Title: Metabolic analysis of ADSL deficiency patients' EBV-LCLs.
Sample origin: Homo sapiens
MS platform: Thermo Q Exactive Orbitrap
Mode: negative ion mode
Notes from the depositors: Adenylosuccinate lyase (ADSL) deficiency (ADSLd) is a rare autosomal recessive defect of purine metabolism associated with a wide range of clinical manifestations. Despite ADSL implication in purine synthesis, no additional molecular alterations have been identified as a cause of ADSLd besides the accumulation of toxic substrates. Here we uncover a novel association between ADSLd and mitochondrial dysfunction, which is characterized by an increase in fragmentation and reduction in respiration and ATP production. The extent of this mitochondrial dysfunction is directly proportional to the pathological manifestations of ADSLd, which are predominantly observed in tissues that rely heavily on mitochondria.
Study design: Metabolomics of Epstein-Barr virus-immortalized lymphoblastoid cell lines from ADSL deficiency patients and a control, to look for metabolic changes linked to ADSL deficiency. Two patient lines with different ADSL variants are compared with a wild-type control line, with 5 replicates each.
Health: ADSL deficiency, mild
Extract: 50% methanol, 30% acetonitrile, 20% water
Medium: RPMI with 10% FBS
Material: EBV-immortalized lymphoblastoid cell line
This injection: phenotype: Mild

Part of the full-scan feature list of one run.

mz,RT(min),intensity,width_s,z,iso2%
96.970,20.14,1.3e6,33,-,-
94.993,20.14,1.3e6,13,-,-
90.971,20.18,2.7e6,10,-,-
91.022,20.18,1.6e6,41,-,-
89.025,20.20,1.0e6,8,-,-
90.971,20.27,2.8e6,5,-,-
94.993,20.27,1.4e6,19,-,-
156.943,20.29,7.0e5,70,-,-
89.025,20.33,1.0e6,22,-,-
100.986,20.48,3.5e6,38,-,-
94.993,20.59,1.4e6,18,-,-
96.970,20.59,1.3e6,6,-,-
143.108,20.67,8.8e5,48,-,-
90.971,20.69,2.8e6,22,-,-
89.025,20.69,9.6e5,17,-,-
169.098,20.82,9.8e5,45,1,-
93.035,20.86,2.8e6,71,-,-
90.972,20.88,2.5e6,8,-,-
93.035,20.93,2.6e6,10,-,-
143.108,20.99,8.4e5,18,-,-
89.025,21.01,9.9e5,11,-,-
194.906,21.03,1.1e6,27,-,-
94.981,21.08,4.9e6,122,-,-
101.061,21.10,2.0e6,34,-,-
89.025,21.18,9.3e5,22,-,-
143.108,21.35,9.1e5,18,-,-
101.061,21.50,2.2e6,32,-,-
143.108,21.50,9.4e5,10,-,-
89.025,21.56,8.9e5,10,-,-
105.936,21.69,9.3e5,107,-,-
89.025,21.69,9.0e5,15,-,-
94.981,21.73,4.5e6,18,-,-
91.022,21.76,1.7e6,84,-,-
143.108,21.82,1.0e6,23,-,-
87.045,21.86,1.3e6,130,-,-
96.970,21.86,7.4e5,8,-,-
93.035,21.92,3.3e6,56,-,-
89.025,21.92,8.3e5,28,-,-
87.045,22.16,1.3e6,28,-,-
93.035,22.24,3.5e6,23,-,-
143.108,22.48,1.0e6,34,-,-
89.025,22.50,8.6e5,43,-,-
143.108,22.61,1.0e6,14,-,-
115.077,22.63,1.8e6,251,-,-
91.022,22.63,1.8e6,148,-,-
101.061,22.86,2.3e6,78,-,-
87.045,22.95,1.3e6,41,-,-
105.936,22.95,8.8e5,23,-,-
90.971,23.01,7.8e5,34,-,-
94.981,23.05,4.4e6,10,-,-
143.108,23.09,1.1e6,28,-,-
89.025,23.20,7.7e5,25,-,-
143.108,23.31,1.1e6,14,-,-
105.936,23.33,9.1e5,107,-,-
101.061,23.39,2.3e6,36,-,-
94.981,23.43,4.6e6,9,-,-
89.025,23.69,7.4e5,28,-,-
143.108,23.75,1.1e6,22,-,-
143.108,23.88,1.1e6,6,-,-
87.045,24.01,1.4e6,61,-,-
143.108,24.01,1.1e6,15,-,-
84.009,24.03,8.9e5,327,-,-
89.025,24.03,7.0e5,8,-,-
94.981,24.20,4.5e6,13,-,-
143.108,24.24,1.1e6,10,-,-
89.025,24.24,7.5e5,10,-,-
84.009,24.30,8.8e5,10,-,-
89.025,24.47,7.0e5,25,-,-
101.061,24.53,2.5e6,56,-,-
143.108,24.56,1.2e6,15,-,-
84.009,24.58,8.6e5,15,-,-
94.981,24.70,4.8e6,46,-,-
89.025,24.75,7.2e5,6,-,-
143.108,24.77,1.2e6,15,-,-
89.025,24.87,7.1e5,11,-,-
